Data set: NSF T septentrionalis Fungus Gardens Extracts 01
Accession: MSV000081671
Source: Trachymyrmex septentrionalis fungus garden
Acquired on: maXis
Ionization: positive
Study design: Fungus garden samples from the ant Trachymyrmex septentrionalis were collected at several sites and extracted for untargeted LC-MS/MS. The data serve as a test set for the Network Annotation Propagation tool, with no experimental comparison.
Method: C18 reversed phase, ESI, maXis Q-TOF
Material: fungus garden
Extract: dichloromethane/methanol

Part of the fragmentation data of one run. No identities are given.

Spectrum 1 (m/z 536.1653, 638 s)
225.0427/132
281.0528/247
282.2799/160
299.0620/999
300.0665/154
301.0549/154
326.9645/148
344.9756/323
415.0345/134
516.3298/150

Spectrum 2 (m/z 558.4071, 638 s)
306.1256/388
364.3557/237
392.3879/299
432.2648/999
473.2676/613
474.2683/720
475.2753/256
555.3314/274
556.3488/267
558.4064/656

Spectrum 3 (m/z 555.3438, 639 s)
344.1036/311
348.2688/151
432.2690/215
473.2666/999
474.2669/370
475.2672/104
522.3625/144
552.5029/117
553.5559/149
555.3469/390

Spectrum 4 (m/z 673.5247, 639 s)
177.0886/625
193.1219/316
265.1758/350
337.2328/724
338.2398/145
401.2219/306
497.3860/118
527.3650/999
528.3713/592
654.5124/158

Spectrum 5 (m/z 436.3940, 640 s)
167.9928/75
190.0343/32
217.1917/37
263.2829/34
287.2397/33
291.3313/32
324.2708/40
434.2635/108
434.3716/44
436.3952/999

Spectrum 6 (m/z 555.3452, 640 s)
278.2834/130
344.0984/191
364.3544/156
473.2646/999
474.2632/684
474.3049/158
522.3727/130
522.4163/160
552.5519/128
555.3406/333

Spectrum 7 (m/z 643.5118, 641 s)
177.0882/806
178.0904/89
193.1204/831
265.1766/192
337.2342/999
353.2702/127
362.3443/228
497.3783/238
498.3870/119
641.5137/90

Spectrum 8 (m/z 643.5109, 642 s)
177.0891/642
179.1031/165
193.1203/999
337.2362/989
338.2344/282
353.2675/188
358.3065/147
362.3410/359
497.3805/604
641.5143/166

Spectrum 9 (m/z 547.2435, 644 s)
242.1162/111
284.2953/140
285.3005/76
298.1796/76
299.1876/186
432.1893/98
465.1659/999
466.1694/245
467.1612/109
474.4674/96

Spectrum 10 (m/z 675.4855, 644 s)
395.3280/100
431.1433/89
551.3246/194
578.3450/99
655.3982/162
656.3947/221
672.5558/80
673.4694/76
673.5452/325
675.4850/999

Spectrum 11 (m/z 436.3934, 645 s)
167.9973/55
203.1437/32
257.1908/31
269.2219/38
284.2959/43
351.3057/35
353.3668/43
379.3233/33
434.2538/106
436.3920/999

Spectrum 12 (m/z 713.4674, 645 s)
247.1777/71
401.2299/80
527.3664/232
528.3675/112
530.3773/112
547.4800/61
566.3461/89
655.4044/111
711.4407/71
713.4691/999

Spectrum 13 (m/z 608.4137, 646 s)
215.0417/143
246.2466/133
327.0755/566
396.4215/307
397.1537/659
435.3396/143
467.2383/999
468.2358/168
537.3127/837
538.3239/275

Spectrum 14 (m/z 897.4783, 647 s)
415.1724/169
435.2233/173
563.2307/999
564.2319/366
619.2927/467
620.2892/246
675.3557/628
676.3586/189
711.2751/292
731.4189/132

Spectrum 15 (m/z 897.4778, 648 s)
416.1788/138
563.2286/999
564.2317/218
619.2926/352
620.2846/315
621.3040/93
675.3493/299
676.3637/70
732.4377/106
767.3422/103

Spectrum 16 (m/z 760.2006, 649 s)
224.0701/214
297.0777/191
299.0599/739
355.0704/999
356.0695/245
357.0720/216
371.1035/286
429.0946/195
500.3985/292
757.5636/249

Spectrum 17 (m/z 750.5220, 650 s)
327.0776/115
453.2241/298
454.2228/121
461.3011/105
565.3427/999
566.3439/248
579.3568/399
580.3691/156
691.4850/922
692.4948/414

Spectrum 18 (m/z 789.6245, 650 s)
219.1722/150
237.0757/191
238.0753/77
299.0620/74
309.2821/75
310.2865/107
355.0681/170
534.9736/92
787.4955/79
789.6157/999

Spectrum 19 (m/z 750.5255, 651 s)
304.1216/214
305.1284/129
453.2190/197
454.2234/136
565.3411/999
566.3484/338
579.3568/378
580.3674/225
691.4849/809
692.4835/584

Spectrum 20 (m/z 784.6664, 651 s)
307.2677/101
309.2804/999
310.2839/248
311.2979/116
410.3947/92
527.3649/96
528.3668/115
563.2232/94
564.2318/92
781.5544/99

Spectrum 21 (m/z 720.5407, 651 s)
453.2261/140
563.5088/121
564.5033/122
577.5184/141
579.3618/228
608.4152/388
609.4285/155
703.4848/165
705.4958/291
720.5393/999

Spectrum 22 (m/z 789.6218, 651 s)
173.1340/81
184.0747/176
237.0723/82
285.0020/96
299.0618/195
310.2785/199
355.0669/411
356.0635/82
359.0297/109
789.6234/999

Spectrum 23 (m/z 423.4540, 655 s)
240.2359/53
278.2665/51
284.2918/113
315.2699/54
340.3583/999
341.3619/281
342.3576/66
360.3729/62
377.2469/78
407.3454/53

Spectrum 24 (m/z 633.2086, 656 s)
187.1117/291
243.1719/317
340.0826/700
354.0981/529
396.1454/649
397.1559/281
410.1595/344
466.2234/999
468.2156/282
633.2018/420

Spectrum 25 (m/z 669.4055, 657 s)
275.0834/428
327.0823/483
401.2231/828
479.2345/614
527.3708/999
528.3691/499
541.3834/793
542.3797/583
565.3424/591
591.3597/689

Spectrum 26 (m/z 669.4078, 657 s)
327.0731/474
401.2223/911
453.2171/483
527.3644/782
541.3793/999
542.3939/426
565.3412/815
591.3594/775
650.5754/474
669.4099/739

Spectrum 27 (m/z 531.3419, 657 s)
167.9942/87
217.1995/68
404.2455/750
405.2468/162
406.2370/119
432.2381/999
433.2463/355
434.2325/165
528.4176/61
528.5163/61

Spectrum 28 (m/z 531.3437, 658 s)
167.9908/123
277.1972/92
310.3162/106
311.3142/96
364.3666/159
404.2449/490
405.2487/134
432.2367/999
433.2449/314
529.5319/110

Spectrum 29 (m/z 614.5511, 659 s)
231.0924/145
257.0969/342
310.3075/313
327.2337/81
332.2883/631
333.2992/111
448.2889/74
611.4441/229
612.5018/86
614.5540/999

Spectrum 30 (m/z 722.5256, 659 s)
283.2625/184
453.2206/452
579.3604/855
580.3695/416
608.4273/159
704.4879/167
705.4996/999
706.5106/447
719.5292/135
720.5435/418

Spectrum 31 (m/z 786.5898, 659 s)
246.1509/67
281.1005/60
297.0956/84
305.2131/61
309.2764/209
337.1493/83
674.4532/76
783.5502/65
784.5730/273
786.5862/999

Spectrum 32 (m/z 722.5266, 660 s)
283.2653/201
453.2179/231
562.4058/142
579.3598/559
580.3614/344
703.4883/210
705.4979/999
706.5120/479
719.5955/146
720.5458/244

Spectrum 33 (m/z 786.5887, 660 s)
236.1032/56
251.0923/47
281.0994/66
309.2780/112
319.1355/43
408.2011/63
421.2531/45
783.5828/91
784.5745/231
786.5890/999

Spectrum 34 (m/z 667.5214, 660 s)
223.0649/221
351.2955/249
353.0995/371
479.2374/280
527.3614/662
528.3773/213
541.3865/999
542.3868/341
565.3511/313
591.3569/284

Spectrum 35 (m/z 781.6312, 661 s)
244.1310/400
246.1488/682
290.1397/836
291.1374/174
292.1579/234
308.1465/318
318.1340/651
336.1443/999
337.1448/464
392.1985/210

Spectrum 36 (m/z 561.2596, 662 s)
313.2017/162
314.2179/56
395.0942/65
395.2911/87
479.1810/999
480.1864/277
481.1692/132
482.1792/65
492.2575/58
559.4537/58

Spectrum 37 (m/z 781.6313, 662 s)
244.1295/455
246.1472/453
247.1561/151
290.1394/816
316.1198/174
317.1266/141
318.1334/614
334.1326/181
336.1446/999
355.0650/155

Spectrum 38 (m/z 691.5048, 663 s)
327.0740/46
453.2220/59
467.2615/41
565.3425/96
566.3569/46
577.3672/146
578.3715/44
579.3726/100
689.4949/738
691.5097/999

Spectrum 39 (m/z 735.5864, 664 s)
279.1331/209
363.2610/226
391.2584/845
392.2700/305
409.2657/401
521.3903/999
577.4490/335
623.4727/211
651.5308/442
735.5815/453

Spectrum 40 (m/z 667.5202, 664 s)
195.0588/322
215.1845/278
276.0858/325
369.3171/325
401.2315/713
415.2383/310
527.3625/999
528.3781/426
541.3792/978
542.3849/547

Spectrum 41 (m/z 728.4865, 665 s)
279.2712/107
448.2368/198
449.2526/171
589.5170/164
725.4556/180
725.5306/154
725.5828/121
726.4171/149
726.5388/303
728.4817/999

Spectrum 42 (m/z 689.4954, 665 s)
195.0648/65
197.0779/62
241.0731/163
327.0779/105
453.2136/56
465.2393/96
565.3437/96
577.3722/125
579.3852/53
689.4957/999

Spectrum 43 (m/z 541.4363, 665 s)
256.1833/169
261.1213/742
275.2720/197
314.2862/176
317.1657/156
372.2744/151
401.2813/746
402.2767/453
507.2283/182
541.4318/999

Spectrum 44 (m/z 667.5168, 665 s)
246.0588/213
342.0309/213
351.3059/279
352.2902/232
401.2198/355
416.2361/279
527.3662/999
541.3788/432
542.3849/271
565.3724/211

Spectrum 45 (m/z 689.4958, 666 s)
195.0659/86
239.0515/60
241.0707/91
453.2181/291
528.3770/59
563.3610/53
577.3630/184
578.3719/156
579.3525/103
689.4999/999

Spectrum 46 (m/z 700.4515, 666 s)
191.1402/196
271.1111/173
453.2187/286
479.2466/120
557.2748/285
558.2816/194
579.3607/183
605.3759/381
683.4246/999
684.4189/370

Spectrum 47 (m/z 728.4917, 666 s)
236.0888/79
332.1862/89
448.2332/121
589.5227/110
725.4640/123
725.5607/78
726.4091/92
726.4814/121
726.5412/131
728.4880/999

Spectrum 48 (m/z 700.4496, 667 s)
431.1423/220
453.2176/229
557.2821/342
558.2886/135
579.3635/282
580.3643/160
605.3786/152
606.3739/147
683.4238/999
684.4230/318

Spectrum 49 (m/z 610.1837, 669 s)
239.0965/446
266.9963/241
285.0120/318
299.0612/418
344.9754/212
355.0695/999
356.0691/387
400.9851/180
418.9945/349
420.9916/165

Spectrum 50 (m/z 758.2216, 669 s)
221.0873/522
239.0937/779
281.0513/797
299.0622/941
300.0616/427
359.0276/999
415.0371/585
417.0406/441
429.0873/443
755.5143/402

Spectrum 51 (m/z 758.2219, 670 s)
225.0454/250
239.0941/293
281.0519/329
299.0623/999
300.0602/359
341.0202/253
355.0737/427
356.0717/197
359.0309/517
415.0341/411

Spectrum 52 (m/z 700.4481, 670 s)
353.0972/94
453.2255/226
479.2369/169
557.2805/292
579.3561/229
580.3608/158
605.3760/168
683.4214/999
684.4282/398
685.4315/140

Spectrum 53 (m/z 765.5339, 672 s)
361.0273/134
453.2135/314
579.3621/656
580.3648/160
705.4080/258
705.5026/999
706.4100/177
706.5070/422
707.5100/126
762.6266/293

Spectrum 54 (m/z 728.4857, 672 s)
363.3050/45
448.2333/55
527.3589/50
582.3821/54
587.5001/42
707.4927/41
708.5078/68
725.4691/99
726.4645/42
728.4888/999

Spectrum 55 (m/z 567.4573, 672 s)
175.0184/467
193.1413/133
231.0776/999
267.9674/128
281.2996/112
282.2829/142
310.3059/125
311.3262/140
480.4302/113
565.5527/149

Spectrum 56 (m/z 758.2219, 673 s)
225.0430/240
239.0965/358
281.0510/325
299.0611/999
300.0624/204
341.0185/224
355.0712/236
359.0285/532
360.0274/231
415.0371/360

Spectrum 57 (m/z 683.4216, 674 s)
351.2987/999
352.2885/778
369.3104/849
453.2198/716
479.2317/601
557.2792/499
579.3574/570
605.3788/431
681.5757/493
683.4205/424

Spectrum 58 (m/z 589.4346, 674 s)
233.2257/107
283.2595/561
284.2718/135
307.1276/109
309.1222/181
310.3076/999
393.2329/111
449.2712/630
587.5392/149
589.4342/765

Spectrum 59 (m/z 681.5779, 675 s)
333.2916/292
351.2997/999
352.2863/580
353.0957/348
369.3127/807
453.2221/299
479.2357/404
579.3563/465
605.3787/459
681.5824/567

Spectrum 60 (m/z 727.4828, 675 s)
448.2311/29
453.2170/18
454.2414/28
455.2235/17
580.3615/57
581.3574/24
706.5034/22
707.5201/22
725.5628/17
727.4811/999

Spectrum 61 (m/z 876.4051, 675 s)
170.9691/273
181.0472/141
213.0075/126
266.9115/505
268.9452/158
340.9357/275
342.9561/164
594.2640/146
873.6424/977
874.6453/999

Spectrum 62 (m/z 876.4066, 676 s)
170.9715/316
181.0451/316
213.0154/357
266.9234/270
268.9486/168
340.9332/330
427.0655/152
593.2660/206
873.6420/999
874.6425/838

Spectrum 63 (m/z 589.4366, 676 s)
219.0958/97
219.1740/89
309.1225/464
310.3136/687
449.2792/656
449.3303/113
450.2783/95
586.5173/123
587.5579/96
589.4332/999

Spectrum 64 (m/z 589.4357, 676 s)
182.1573/208
213.0701/168
263.1490/172
284.2825/187
309.1247/376
310.3156/735
449.2907/509
450.2786/251
587.5373/226
589.4310/999

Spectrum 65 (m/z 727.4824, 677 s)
237.0775/16
448.2247/17
454.2197/23
580.3643/26
581.3658/40
706.5068/36
707.5079/31
725.4692/26
725.5373/12
727.4822/999

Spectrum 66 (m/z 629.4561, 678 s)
175.0172/115
231.0792/238
281.0484/75
285.0117/69
286.0056/77
376.3251/79
443.2637/76
449.2778/76
528.4029/68
629.4530/999

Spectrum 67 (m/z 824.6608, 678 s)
237.1812/40
307.2613/999
308.2690/165
309.2902/42
351.2911/121
579.3606/78
580.3843/42
603.4008/48
705.4918/105
822.6026/45

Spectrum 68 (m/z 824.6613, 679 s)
247.1993/118
307.2646/999
308.2698/375
309.2687/96
377.3564/78
405.3477/91
415.0459/80
579.3758/92
705.5049/87
796.6080/85

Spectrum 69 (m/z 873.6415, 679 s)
307.2557/214
340.9366/156
535.2659/94
561.1453/142
579.2582/100
593.2850/165
595.5092/117
793.8807/113
871.5887/258
873.6451/999

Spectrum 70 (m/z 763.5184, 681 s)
551.3292/226
579.3582/644
580.3676/408
607.3992/243
608.3986/199
635.3378/275
664.3231/387
666.3256/227
705.4984/999
706.5037/530

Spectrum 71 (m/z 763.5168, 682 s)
453.2254/182
454.2228/145
551.3250/171
579.3565/999
580.3665/241
625.5181/201
635.3497/263
664.3163/380
705.5002/627
706.5112/218

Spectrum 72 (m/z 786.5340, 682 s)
307.2600/126
495.2682/218
496.2724/133
551.3269/999
552.3228/239
607.3901/758
608.3986/215
609.4222/179
663.4549/240
728.5067/101

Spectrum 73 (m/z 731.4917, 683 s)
495.2599/84
551.3320/91
607.3951/170
663.4530/87
686.4396/134
687.4385/218
691.4209/84
727.4886/275
728.4835/999
729.4868/430

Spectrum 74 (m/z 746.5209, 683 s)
462.4654/208
495.2679/262
551.3336/389
552.3231/482
607.3865/999
663.4510/224
685.4332/480
685.4574/615
686.4346/360
744.6259/199

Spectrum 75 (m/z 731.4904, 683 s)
551.3314/59
552.3308/56
608.4087/75
647.4227/45
648.4253/57
686.4373/83
687.4405/78
727.4855/324
728.4844/999
729.4872/334

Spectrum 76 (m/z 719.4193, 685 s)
453.2187/390
454.2212/130
495.2663/443
551.3290/404
552.3262/146
579.3653/877
607.3867/473
705.5032/999
706.5042/251
719.4194/785

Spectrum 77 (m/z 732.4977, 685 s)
589.3568/92
593.3670/87
607.3969/124
619.3940/88
717.4937/88
728.4818/890
729.4924/999
730.4976/212
730.5430/110
732.5005/103

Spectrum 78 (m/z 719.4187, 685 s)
327.0761/86
453.2210/522
495.2677/195
551.3258/206
579.3620/999
580.3641/218
607.3972/110
705.5013/988
706.5114/189
719.4182/596

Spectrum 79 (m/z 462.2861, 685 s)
167.9951/134
179.0867/114
207.0890/91
225.0367/156
329.2593/92
374.2957/83
454.0653/87
459.3917/103
460.4009/209
462.2843/999

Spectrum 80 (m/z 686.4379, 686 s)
323.3063/33
353.2967/29
371.3263/32
541.3757/40
553.3369/23
557.3189/19
610.3904/23
666.4710/20
683.5651/29
686.4390/999

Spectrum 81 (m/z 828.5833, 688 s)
207.0319/680
299.0587/975
303.0175/760
306.2514/870
309.2732/913
355.0708/882
579.3484/852
706.4940/772
707.5125/999
826.4581/803

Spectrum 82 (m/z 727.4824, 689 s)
327.0736/11
328.0841/8
580.3662/30
581.3610/26
685.4402/10
686.4413/9
706.5097/30
707.5099/32
711.4496/7
727.4835/999

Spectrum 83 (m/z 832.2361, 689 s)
225.0451/228
239.0945/297
281.0492/219
299.0586/346
355.0697/999
356.0753/427
357.0678/227
415.0372/222
829.6160/780
830.6118/472

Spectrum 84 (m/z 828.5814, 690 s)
221.0889/263
225.0412/225
299.0637/999
307.2636/263
309.2840/276
355.0674/876
415.0306/319
453.2139/279
580.3651/300
705.4986/418

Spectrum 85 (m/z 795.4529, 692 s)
253.1976/86
305.2648/90
430.3011/59
515.3379/59
579.3534/113
705.5377/90
721.3627/61
774.4786/136
791.6022/69
795.4457/999

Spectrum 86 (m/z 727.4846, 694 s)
454.2245/14
455.2327/14
579.3625/7
580.3602/34
581.3684/37
706.5012/27
707.5037/28
708.5030/10
712.4411/9
727.4849/999

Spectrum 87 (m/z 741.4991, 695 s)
195.1337/135
245.1110/161
321.0349/91
334.1640/101
577.5078/182
603.5329/122
738.6332/97
739.4675/171
739.5016/105
741.4991/999

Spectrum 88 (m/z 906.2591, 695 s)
225.0405/270
239.0908/339
299.0586/420
300.0627/273
342.0229/327
355.0687/585
356.0722/309
359.0274/942
429.0881/999
431.0882/329

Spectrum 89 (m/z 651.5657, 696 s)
237.2238/130
333.2940/480
351.2999/999
352.2846/510
369.3101/950
370.3135/317
387.3255/323
397.3450/372
398.3478/172
523.2918/161

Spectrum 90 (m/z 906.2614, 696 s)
239.0943/350
281.0544/294
285.0076/270
299.0668/327
301.0567/238
355.0696/999
357.0623/260
359.0265/381
429.0875/608
430.0960/332

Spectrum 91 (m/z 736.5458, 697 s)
467.2399/159
579.3521/259
593.3775/399
697.4739/145
705.4970/173
719.5159/999
719.5621/223
733.4291/143
733.5861/206
734.4683/185

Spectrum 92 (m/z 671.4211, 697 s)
201.1648/139
227.0628/140
241.0630/204
283.2636/257
337.1232/173
397.1582/120
559.4830/118
669.5255/147
669.5968/126
671.4264/999

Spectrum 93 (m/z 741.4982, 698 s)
195.0049/78
265.2625/89
307.2496/79
425.2705/100
482.3361/110
593.3797/78
594.3722/98
739.4991/103
739.5555/102
741.4932/999

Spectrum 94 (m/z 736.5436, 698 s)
251.0593/197
467.2371/167
579.3687/571
593.3768/859
594.3758/512
719.5076/462
720.5206/999
733.4389/188
733.5642/172
734.4495/468

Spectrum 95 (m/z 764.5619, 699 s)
401.2252/124
453.2202/311
527.3635/131
579.3641/999
580.3632/659
705.5034/848
706.5051/393
707.5220/191
727.4806/253
762.6044/311

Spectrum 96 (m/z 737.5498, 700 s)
173.1445/111
259.2456/109
468.2389/110
579.3574/291
580.3579/229
593.3730/425
719.5131/999
720.5272/143
721.5092/173
733.4346/121

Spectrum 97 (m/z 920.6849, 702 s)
215.1596/213
217.1108/371
233.1658/194
307.2622/357
308.2633/218
656.5131/199
796.4687/206
860.6275/187
917.6979/189
920.6740/999

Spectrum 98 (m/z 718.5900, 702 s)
327.0773/236
453.2181/380
454.2133/66
579.3585/999
580.3695/87
593.3721/185
594.3743/61
705.5042/792
706.5169/58
718.5941/254

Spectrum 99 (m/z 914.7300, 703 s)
223.1696/77
240.0600/78
265.2516/94
307.2642/883
308.2643/201
309.2792/999
310.2812/460
353.1219/84
393.3166/100
914.7277/75

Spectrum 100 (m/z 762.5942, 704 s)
401.2184/172
453.2143/358
500.3982/227
579.3583/467
580.3599/176
621.4129/201
650.4690/182
705.4992/622
706.4987/250
762.5937/999
